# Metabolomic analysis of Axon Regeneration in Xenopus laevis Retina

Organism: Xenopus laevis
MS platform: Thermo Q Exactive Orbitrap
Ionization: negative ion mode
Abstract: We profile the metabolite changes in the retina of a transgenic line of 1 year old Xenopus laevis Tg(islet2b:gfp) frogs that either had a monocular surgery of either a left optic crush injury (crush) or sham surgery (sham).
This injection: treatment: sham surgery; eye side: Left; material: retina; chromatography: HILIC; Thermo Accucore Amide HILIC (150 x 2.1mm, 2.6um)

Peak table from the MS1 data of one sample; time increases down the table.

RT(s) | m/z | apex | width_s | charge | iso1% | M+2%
39 | 264.9346 | 1.1e4 | 8 | - | - | -
39 | 214.8796 | 1.0e4 | 7 | - | - | -
39 | 384.9357 | 9.9e3 | 7 | - | - | -
39 | 144.8927 | 9.7e3 | 18 | - | - | -
39 | 326.8301 | 9.4e3 | 4 | - | - | -
39 | 98.9056 | 8.9e3 | 9 | - | - | -
39 | 118.0135 | 8.7e3 | 13 | - | - | -
39 | 169.8732 | 8.7e3 | 12 | - | - | -
39 | 336.8591 | 8.6e3 | 12 | - | - | -
39 | 234.7614 | 8.6e3 | 9 | - | - | -
39 | 152.9246 | 8.0e3 | 18 | - | - | -
39 | 197.8893 | 7.5e3 | 7 | - | - | -
39 | 128.8770 | 7.4e3 | 12 | - | - | -
39 | 181.8992 | 7.2e3 | 5 | - | - | -
39 | 215.8681 | 7.2e3 | 8 | - | - | -
39 | 316.8013 | 7.1e3 | 9 | - | - | -
39 | 325.1846 | 6.9e3 | 8 | - | - | -
39 | 228.9939 | 6.9e3 | 12 | - | - | -
39 | 225.8971 | 6.4e3 | 7 | - | - | -
39 | 145.9408 | 6.3e3 | 8 | - | - | -
39 | 238.9316 | 5.4e3 | 8 | - | - | -
39 | 325.8334 | 5.4e3 | 9 | - | - | -
39 | 311.1690 | 5.1e3 | 12 | - | - | -
39 | 194.9238 | 5.0e3 | 9 | - | - | -
39 | 207.9182 | 4.9e3 | 14 | - | - | -
39 | 335.8623 | 4.8e3 | 14 | - | - | -
39 | 306.7726 | 4.7e3 | 13 | - | - | -
39 | 174.0939 | 4.7e3 | 18 | - | - | -
39 | 308.9643 | 4.6e3 | 19 | - | - | -
39 | 498.7842 | 4.5e3 | 5 | - | - | -
39 | 172.0911 | 4.4e3 | 15 | - | - | -
39 | 265.8512 | 4.0e3 | 8 | - | - | -
39 | 257.9191 | 3.9e3 | 12 | - | - | -
39 | 141.8671 | 3.7e3 | 15 | - | - | -
39 | 166.0038 | 3.7e3 | 13 | - | - | -
39 | 240.8553 | 3.6e3 | 12 | - | - | -
39 | 236.7587 | 3.6e3 | 12 | - | - | -
39 | 277.1308 | 3.6e3 | 15 | - | - | -
39 | 306.9193 | 3.4e3 | 10 | - | - | -
39 | 339.2002 | 3.4e3 | 9 | - | - | -
39 | 197.9627 | 3.1e3 | 13 | - | - | -
39 | 255.7706 | 3.1e3 | 13 | - | - | -
39 | 100.9026 | 3.1e3 | 21 | - | - | -
39 | 121.0033 | 3.1e3 | 8 | - | - | -
39 | 326.9036 | 3.0e3 | 8 | - | - | -
39 | 386.8415 | 2.9e3 | 9 | - | - | -
39 | 105.0182 | 2.9e3 | 17 | - | - | -
39 | 110.9327 | 2.8e3 | 21 | - | - | -
39 | 260.9164 | 2.7e3 | 12 | - | - | -
39 | 265.1481 | 2.6e3 | 7 | - | - | -
39 | 321.1030 | 2.5e3 | 18 | - | - | -
39 | 236.0806 | 2.4e3 | 12 | - | - | -
39 | 520.9107 | 2.4e3 | 8 | - | - | -
39 | 245.9473 | 2.4e3 | 8 | - | - | -
39 | 227.8942 | 2.3e3 | 16 | - | - | -
39 | 328.8283 | 2.3e3 | 17 | - | - | -
39 | 316.8747 | 2.3e3 | 8 | - | - | -
39 | 199.8865 | 2.3e3 | 8 | - | - | -
39 | 143.8642 | 2.3e3 | 8 | - | - | -
40 | 164.0040 | 2.2e4 | 19 | - | - | -
40 | 196.9465 | 9.0e3 | 9 | - | - | -
40 | 188.9326 | 8.2e3 | 18 | - | - | -
40 | 211.0647 | 8.1e3 | 10 | - | - | -
40 | 104.9527 | 7.8e3 | 10 | - | - | -
40 | 298.9431 | 5.9e3 | 19 | - | - | -
40 | 206.0124 | 5.4e3 | 12 | - | - | -
40 | 308.7696 | 3.3e3 | 7 | - | - | -
40 | 75.0074 | 2.4e3 | 17 | - | - | -
42 | 132.8694 | 1.1e4 | 9 | - | - | -
42 | 318.7982 | 3.3e3 | 19 | - | - | -
42 | 87.7180 | 2.6e3 | 8 | - | - | -
44 | 139.0010 | 4.7e4 | 3 | - | - | -
44 | 123.9010 | 2.9e4 | 12 | - | - | -
44 | 135.9700 | 2.0e4 | 4 | - | - | -
44 | 190.9999 | 1.6e4 | 4 | - | - | -
44 | 138.0046 | 1.4e4 | 6 | - | - | -
44 | 236.0869 | 1.4e4 | 14 | - | - | -
44 | 192.9283 | 1.2e4 | 5 | - | - | -
44 | 173.0844 | 1.1e4 | 4 | - | - | -
44 | 312.7314 | 1.1e4 | 12 | - | - | -
44 | 185.8651 | 8.8e3 | 12 | - | - | -
44 | 196.8109 | 8.0e3 | 12 | - | - | -
44 | 310.7334 | 6.0e3 | 17 | - | - | -
44 | 174.8642 | 5.7e3 | 4 | - | - | -
44 | 259.8163 | 5.4e3 | 10 | - | - | -
44 | 190.0035 | 4.5e3 | 14 | - | - | -
44 | 154.9227 | 4.3e3 | 6 | - | - | -
44 | 159.8779 | 4.2e3 | 9 | - | - | -
44 | 260.1406 | 4.1e3 | 20 | - | - | -
44 | 226.8012 | 4.1e3 | 17 | - | - | -
44 | 117.0182 | 4.0e3 | 12 | - | - | -
44 | 229.7908 | 3.9e3 | 17 | - | - | -
44 | 156.0559 | 3.5e3 | 10 | - | - | -
44 | 311.9557 | 3.3e3 | 15 | - | - | -
44 | 141.8941 | 3.1e3 | 8 | - | - | -
44 | 241.7578 | 3.1e3 | 7 | - | - | -
44 | 187.1065 | 3.0e3 | 12 | - | - | -
44 | 102.9008 | 2.9e3 | 20 | - | - | -
44 | 287.0782 | 2.6e3 | 52 | - | - | -
44 | 789.4455 | 2.4e3 | 15 | - | - | -
48 | 144.9908 | 1.6e4 | 7 | - | - | -
49 | 157.8714 | 2.2e4 | 4 | - | - | -
49 | 68.9944 | 1.3e4 | 7 | - | - | -
49 | 159.8681 | 7.6e3 | 5 | - | - | -
52 | 82.9706 | 4.6e4 | 9 | - | - | -
52 | 128.9585 | 1.6e4 | 4 | - | - | -
52 | 159.8685 | 1.3e4 | 5 | - | - | -
52 | 224.8032 | 4.8e3 | 7 | - | - | -
53 | 180.9724 | 2.9e4 | 4 | - | - | -
53 | 137.0082 | 2.8e4 | 3 | - | - | -
53 | 158.8459 | 2.4e4 | 4 | - | - | -
53 | 146.9377 | 1.8e4 | 4 | - | - | -
53 | 189.9310 | 1.7e4 | 4 | - | - | -
53 | 144.9908 | 1.7e4 | 9 | - | - | -
53 | 182.8961 | 1.4e4 | 5 | - | - | -
53 | 135.9700 | 1.3e4 | 5 | - | - | -
53 | 257.8193 | 1.2e4 | 4 | - | - | -
53 | 126.8799 | 1.1e4 | 9 | - | - | -
53 | 129.9747 | 9.6e3 | 4 | - | - | -
53 | 316.9481 | 9.6e3 | 4 | - | - | -
53 | 173.0843 | 9.1e3 | 4 | - | - | -
53 | 136.9088 | 9.1e3 | 4 | - | - | -
53 | 191.8546 | 9.1e3 | 4 | - | - | -
53 | 258.9161 | 8.5e3 | 4 | - | - | -
53 | 186.0014 | 7.2e3 | 4 | - | - | -
53 | 192.9284 | 6.7e3 | 4 | - | - | -
53 | 196.9465 | 5.9e3 | 4 | - | - | -
53 | 232.7636 | 5.9e3 | 4 | - | - | -
53 | 185.8651 | 5.9e3 | 4 | - | - | -
53 | 384.9357 | 5.8e3 | 4 | - | - | -
53 | 152.9246 | 4.5e3 | 4 | - | - | -
54 | 139.0009 | 4.3e4 | 15 | - | - | -
54 | 255.8221 | 1.5e4 | 10 | - | - | -
54 | 166.8324 | 1.4e4 | 10 | - | - | -
54 | 246.1248 | 2.9e3 | 29 | - | - | -
54 | 307.7732 | 2.2e3 | 5 | - | - | -
57 | 305.9634 | 3.9e4 | 12 | - | - | -
57 | 137.0081 | 3.6e4 | 4 | - | - | -
57 | 193.8150 | 2.3e4 | 13 | - | - | -
57 | 178.8148 | 2.0e4 | 6 | - | - | -
57 | 316.9480 | 1.6e4 | 6 | - | - | -
57 | 190.9999 | 1.6e4 | 13 | - | - | -
57 | 163.8387 | 1.4e4 | 7 | - | - | -
57 | 132.8690 | 1.3e4 | 9 | - | - | -
57 | 309.9584 | 1.3e4 | 6 | 1 | 11 | -
57 | 230.7661 | 9.9e3 | 6 | - | - | -
57 | 384.9356 | 8.9e3 | 5 | - | - | -
57 | 326.8301 | 7.8e3 | 7 | - | - | -
57 | 214.8795 | 7.8e3 | 6 | - | - | -
57 | 336.8591 | 7.2e3 | 9 | - | - | -
57 | 332.9221 | 6.8e3 | 12 | - | - | -
57 | 128.8770 | 6.6e3 | 6 | - | - | -
57 | 229.7908 | 6.3e3 | 10 | - | - | -
57 | 190.0035 | 5.8e3 | 8 | - | - | -
57 | 172.0911 | 5.2e3 | 14 | - | - | -
57 | 156.0558 | 5.0e3 | 6 | - | - | -
57 | 145.9408 | 4.7e3 | 7 | - | - | -
57 | 119.9459 | 4.3e3 | 8 | - | - | -
57 | 159.8778 | 4.0e3 | 8 | - | - | -
57 | 216.8767 | 3.9e3 | 6 | - | - | -
57 | 258.0466 | 3.7e3 | 12 | - | - | -
57 | 257.9191 | 3.5e3 | 7 | - | - | -
57 | 181.8992 | 3.3e3 | 10 | - | - | -
57 | 325.8333 | 3.3e3 | 10 | - | - | -
57 | 194.9238 | 3.2e3 | 15 | - | - | -
57 | 161.8750 | 3.1e3 | 8 | - | - | -
57 | 253.7727 | 3.0e3 | 14 | - | - | -
57 | 326.9036 | 2.9e3 | 8 | - | - | -
57 | 117.0182 | 2.9e3 | 10 | - | - | -
57 | 130.9566 | 2.7e3 | 8 | - | - | -
57 | 191.9294 | 2.6e3 | 14 | - | - | -
57 | 165.8358 | 2.6e3 | 12 | - | - | -
57 | 338.8594 | 2.5e3 | 9 | - | - | -
57 | 197.8121 | 2.4e3 | 10 | - | - | -
57 | 143.8642 | 2.2e3 | 9 | - | - | -
59 | 180.9724 | 4.8e4 | 5 | - | - | -
59 | 248.9604 | 3.1e4 | 6 | - | - | -
59 | 421.2269 | 3.1e4 | 6 | 1 | 24 | 7
59 | 128.9585 | 2.9e4 | 6 | - | - | -
59 | 142.8957 | 2.6e4 | 14 | - | - | -
59 | 107.9927 | 1.9e4 | 5 | - | - | -
59 | 164.0040 | 1.9e4 | 9 | - | - | -
59 | 129.9748 | 1.3e4 | 6 | - | - | -
59 | 196.9465 | 1.1e4 | 5 | - | - | -
59 | 264.9346 | 1.0e4 | 10 | - | - | -
59 | 171.8703 | 6.0e3 | 6 | - | - | -
59 | 325.1846 | 5.7e3 | 10 | - | - | -
59 | 311.1689 | 5.0e3 | 6 | - | - | -
59 | 104.9527 | 4.8e3 | 10 | - | - | -
59 | 168.8747 | 3.2e3 | 20 | - | - | -
59 | 306.9194 | 2.5e3 | 13 | - | - | -
59 | 352.8538 | 2.5e3 | 6 | - | - | -
60 | 93.0067 | 1.9e4 | 5 | - | - | -
60 | 118.0134 | 9.8e3 | 9 | - | - | -
60 | 82.9528 | 9.8e3 | 7 | - | - | -
67 | 205.8392 | 4.7e4 | 6 | - | - | -
67 | 207.8363 | 4.5e4 | 17 | - | - | -
67 | 421.2270 | 4.5e4 | 8 | - | - | -
67 | 172.8671 | 4.5e4 | 4 | - | - | -
67 | 248.9605 | 4.5e4 | 3 | - | - | -
67 | 307.9609 | 4.4e4 | 3 | 1 | 10 | 33
67 | 146.9377 | 4.1e4 | 3 | - | - | -
67 | 123.9010 | 3.9e4 | 4 | - | - | -
67 | 189.9310 | 3.9e4 | 3 | - | - | -
67 | 193.8150 | 3.6e4 | 8 | - | - | -
67 | 159.8686 | 3.0e4 | 4 | - | - | -
67 | 148.0064 | 3.0e4 | 4 | - | - | -
67 | 142.8957 | 3.0e4 | 7 | - | - | -
67 | 178.8148 | 2.7e4 | 3 | - | - | -
67 | 214.1346 | 2.7e4 | 4 | - | - | -
67 | 135.9700 | 2.5e4 | 4 | - | - | -
67 | 316.9480 | 2.4e4 | 3 | - | - | -
67 | 257.8193 | 2.4e4 | 3 | - | - | -
67 | 235.9260 | 2.4e4 | 4 | - | - | -
67 | 255.8221 | 2.3e4 | 4 | - | - | -
67 | 200.1188 | 2.2e4 | 3 | - | - | -
67 | 182.8961 | 2.2e4 | 4 | - | - | -
67 | 129.9748 | 2.0e4 | 3 | - | - | -
67 | 166.8324 | 2.0e4 | 3 | - | - | -
67 | 176.8166 | 1.9e4 | 4 | - | - | -
67 | 186.0014 | 1.8e4 | 3 | - | - | -
67 | 125.8992 | 1.8e4 | 4 | - | - | -
67 | 258.9160 | 1.6e4 | 4 | - | - | -
67 | 209.8334 | 1.6e4 | 4 | - | - | -
67 | 138.0046 | 1.6e4 | 14 | - | - | -
67 | 198.8079 | 1.5e4 | 4 | - | - | -
67 | 68.9944 | 1.5e4 | 7 | - | - | -
67 | 173.0843 | 1.5e4 | 4 | - | - | -
67 | 231.9315 | 1.5e4 | 4 | - | - | -
67 | 126.8799 | 1.5e4 | 4 | - | - | -
67 | 105.9592 | 1.5e4 | 23 | - | - | -
67 | 179.9021 | 1.4e4 | 4 | - | - | -
67 | 214.8796 | 1.3e4 | 3 | - | - | -
67 | 256.0495 | 1.3e4 | 9 | - | - | -
67 | 230.7661 | 1.2e4 | 4 | - | - | -
67 | 224.8033 | 1.2e4 | 4 | - | - | -
67 | 248.8871 | 1.2e4 | 4 | - | - | -
67 | 196.8109 | 1.2e4 | 4 | - | - | -
67 | 232.7637 | 1.2e4 | 3 | - | - | -
67 | 125.8980 | 1.1e4 | 8 | - | - | -
67 | 188.9325 | 1.1e4 | 6 | - | - | -
67 | 192.9283 | 1.1e4 | 4 | - | - | -
67 | 225.8970 | 1.0e4 | 5 | - | - | -
67 | 384.9357 | 1.0e4 | 8 | - | - | -
67 | 196.9465 | 1.0e4 | 7 | - | - | -
67 | 264.9347 | 1.0e4 | 3 | - | - | -
67 | 234.7613 | 1.0e4 | 5 | - | - | -
67 | 215.8681 | 9.3e3 | 4 | - | - | -
67 | 259.8164 | 9.3e3 | 8 | - | - | -
67 | 169.8732 | 9.0e3 | 4 | - | - | -
67 | 336.8591 | 8.7e3 | 9 | - | - | -
67 | 128.8770 | 8.5e3 | 8 | - | - | -
67 | 178.8797 | 8.2e3 | 8 | - | - | -
67 | 145.9408 | 8.1e3 | 8 | - | - | -
67 | 152.9246 | 7.9e3 | 8 | - | - | -
67 | 332.9222 | 7.8e3 | 8 | - | - | -
67 | 326.8301 | 7.6e3 | 14 | - | - | -
67 | 238.9315 | 7.4e3 | 9 | - | - | -
67 | 228.9939 | 7.1e3 | 5 | - | - | -
67 | 325.1846 | 7.0e3 | 9 | - | - | -
67 | 197.8893 | 6.7e3 | 8 | - | - | -
67 | 316.8012 | 6.6e3 | 5 | - | - | -
67 | 141.8671 | 6.5e3 | 8 | - | - | -
67 | 325.8333 | 6.5e3 | 6 | - | - | -
67 | 181.8993 | 6.4e3 | 9 | - | - | -
67 | 108.9345 | 6.2e3 | 8 | - | - | -
67 | 236.0958 | 6.2e3 | 4 | - | - | -
67 | 159.8444 | 6.2e3 | 8 | - | - | -
67 | 171.8703 | 6.1e3 | 14 | - | - | -
67 | 452.9231 | 5.5e3 | 8 | - | - | -
67 | 135.0037 | 5.5e3 | 15 | - | - | -
67 | 159.8779 | 5.5e3 | 9 | - | - | -
67 | 174.8642 | 5.4e3 | 9 | - | - | -
67 | 118.9297 | 5.3e3 | 9 | - | - | -
67 | 146.9650 | 5.2e3 | 10 | - | - | -
67 | 238.8582 | 5.2e3 | 14 | - | - | -
67 | 382.1637 | 5.1e3 | 4 | - | - | -
67 | 104.9527 | 5.0e3 | 6 | - | - | -
67 | 182.8993 | 4.9e3 | 7 | - | - | -
67 | 498.7845 | 4.9e3 | 10 | - | - | -
67 | 203.7986 | 4.8e3 | 6 | - | - | -
67 | 232.1090 | 4.8e3 | 9 | - | - | -
67 | 400.9095 | 4.8e3 | 21 | - | - | -
67 | 311.1690 | 4.7e3 | 12 | - | - | -
67 | 178.9036 | 4.6e3 | 6 | - | - | -
67 | 250.8842 | 4.4e3 | 17 | - | - | -
67 | 209.0614 | 4.3e3 | 8 | - | - | -
67 | 217.8653 | 4.2e3 | 29 | - | - | -
67 | 318.7983 | 4.2e3 | 4 | - | - | -
67 | 386.8415 | 4.1e3 | 9 | - | - | -
67 | 306.7725 | 4.0e3 | 14 | - | - | -
67 | 339.2001 | 3.9e3 | 16 | - | - | -
67 | 143.8641 | 3.9e3 | 7 | - | - | -
67 | 265.8511 | 3.9e3 | 9 | - | - | -
67 | 135.9118 | 3.8e3 | 8 | - | - | -
67 | 277.1308 | 3.8e3 | 9 | - | - | -
67 | 187.1064 | 3.7e3 | 6 | - | - | -
67 | 263.1152 | 3.6e3 | 22 | - | - | -
67 | 468.8972 | 3.6e3 | 9 | - | - | -
67 | 308.7696 | 3.6e3 | 19 | - | - | -
67 | 132.8625 | 3.5e3 | 9 | - | - | -
67 | 258.0466 | 3.4e3 | 4 | - | - | -
67 | 116.9274 | 3.4e3 | 8 | - | - | -
67 | 241.7578 | 3.1e3 | 7 | - | - | -
67 | 161.8490 | 3.1e3 | 7 | - | - | -
67 | 269.7460 | 3.1e3 | 13 | - | - | -
67 | 163.8461 | 3.1e3 | 13 | - | - | -
67 | 317.8014 | 2.7e3 | 8 | - | - | -
67 | 416.8836 | 2.5e3 | 5 | - | - | -
67 | 245.9473 | 2.4e3 | 25 | - | - | -
67 | 87.7155 | 2.3e3 | 15 | - | - | -
67 | 252.1087 | 2.3e3 | 13 | - | - | -
68 | 185.8651 | 9.6e3 | 7 | - | - | -
68 | 102.9556 | 9.4e3 | 4 | - | - | -
68 | 226.8013 | 4.0e3 | 10 | - | - | -
68 | 789.4468 | 2.4e3 | 23 | - | - | -
70 | 134.8593 | 4.7e3 | 4 | - | - | -
71 | 135.0190 | 3.1e3 | 31 | - | - | -
72 | 142.8957 | 2.7e4 | 8 | - | - | -
72 | 177.8648 | 2.1e4 | 15 | - | - | -
72 | 107.9927 | 1.9e4 | 4 | - | - | -
72 | 178.9766 | 1.3e4 | 53 | - | - | -
72 | 179.8632 | 6.0e3 | 9 | - | - | -
72 | 181.8601 | 5.3e3 | 4 | - | - | -
72 | 90.9928 | 2.3e3 | 9 | - | - | -
74 | 112.9822 | 5.9e3 | 14 | - | - | -
75 | 107.9927 | 1.7e4 | 6 | - | - | -
75 | 181.8601 | 4.3e3 | 13 | - | - | -
76 | 123.9010 | 2.7e4 | 7 | - | - | -
76 | 137.0082 | 2.6e4 | 4 | - | - | -
76 | 128.9585 | 2.4e4 | 3 | - | - | -
76 | 219.0966 | 1.4e4 | 4 | - | - | -
76 | 105.9592 | 1.4e4 | 10 | - | - | -
76 | 135.9700 | 1.2e4 | 4 | - | - | -
76 | 102.9556 | 1.1e4 | 7 | - | - | -
76 | 224.8034 | 8.7e3 | 3 | - | - | -
76 | 118.0135 | 5.0e3 | 7 | - | - | -
76 | 87.7154 | 2.3e3 | 20 | - | - | -
77 | 180.8991 | 2.7e4 | 8 | - | - | -
79 | 194.9881 | 1.2e4 | 61 | - | - | -
81 | 178.9766 | 1.0e4 | 5 | - | - | -
81 | 789.4337 | 2.4e3 | 29 | - | - | -
82 | 158.8700 | 7.5e3 | 28 | - | - | -
83 | 177.8648 | 1.3e4 | 6 | - | - | -
83 | 173.0842 | 7.3e3 | 6 | - | - | -
84 | 112.9823 | 5.3e3 | 9 | - | - | -
88 | 172.0831 | 2.3e3 | 7 | - | - | -
89 | 180.9724 | 3.0e4 | 3 | - | - | -
89 | 180.8990 | 2.4e4 | 9 | - | - | -
89 | 142.8957 | 2.3e4 | 8 | - | - | -
89 | 137.0082 | 2.2e4 | 3 | - | - | -
89 | 193.8150 | 2.2e4 | 6 | - | - | -
89 | 189.9310 | 1.5e4 | 8 | - | - | -
89 | 177.8648 | 1.4e4 | 5 | - | - | -
89 | 107.9926 | 1.3e4 | 4 | - | - | -
89 | 316.9481 | 1.0e4 | 4 | - | - | -
89 | 82.9528 | 8.5e3 | 6 | - | - | -
89 | 232.7638 | 6.5e3 | 4 | - | - | -
89 | 102.9556 | 6.2e3 | 7 | - | - | -
89 | 156.0557 | 2.7e3 | 13 | - | - | -
89 | 146.9650 | 2.4e3 | 15 | - | - | -
90 | 224.8034 | 8.1e3 | 4 | - | - | -
90 | 789.4625 | 2.4e3 | 20 | - | - | -
90 | 94.9239 | 2.4e3 | 14 | - | - | -
90 | 161.8749 | 2.3e3 | 15 | - | - | -
91 | 162.9815 | 3.8e4 | 69 | - | - | -
91 | 190.8424 | 2.3e3 | 20 | - | - | -
93 | 180.8990 | 3.6e4 | 13 | - | - | -
93 | 68.9944 | 1.9e4 | 16 | - | - | -
93 | 177.8648 | 1.7e4 | 4 | - | - | -
93 | 135.9700 | 1.6e4 | 6 | - | - | -
93 | 173.0843 | 1.3e4 | 13 | 1 | 13 | -
93 | 214.8796 | 1.1e4 | 9 | - | - | -
93 | 172.0913 | 5.8e3 | 6 | - | - | -
93 | 308.9644 | 5.0e3 | 15 | - | - | -
93 | 119.9459 | 4.3e3 | 16 | - | - | -
93 | 165.8358 | 3.6e3 | 16 | - | - | -
93 | 182.8994 | 3.2e3 | 13 | - | - | -
93 | 789.4452 | 2.9e3 | 9 | - | - | -
93 | 107.9846 | 2.8e3 | 13 | - | - | -
93 | 311.9558 | 2.7e3 | 15 | - | - | -
93 | 306.9195 | 2.6e3 | 15 | - | - | -
93 | 306.7725 | 2.3e3 | 19 | - | - | -
94 | 255.8222 | 2.0e4 | 7 | - | - | -
94 | 146.9377 | 1.5e4 | 7 | - | - | -
94 | 166.8324 | 1.4e4 | 7 | - | - | -
94 | 191.8545 | 1.4e4 | 5 | - | - | -
94 | 185.8651 | 7.1e3 | 15 | - | - | -
94 | 174.0940 | 6.8e3 | 7 | - | - | -
94 | 230.7662 | 6.2e3 | 7 | - | - | -
94 | 169.8344 | 5.5e3 | 28 | - | - | -
94 | 180.8116 | 5.0e3 | 12 | - | - | -
94 | 238.8581 | 4.6e3 | 12 | - | - | -
94 | 174.8642 | 4.3e3 | 19 | - | - | -
94 | 265.7502 | 3.2e3 | 10 | - | - | -
94 | 191.9313 | 2.5e3 | 12 | - | - | -
94 | 789.4756 | 2.4e3 | 10 | - | - | -
94 | 87.7179 | 2.3e3 | 25 | - | - | -
95 | 180.8990 | 3.6e4 | 6 | - | - | -
95 | 144.9909 | 1.9e4 | 37 | - | - | -
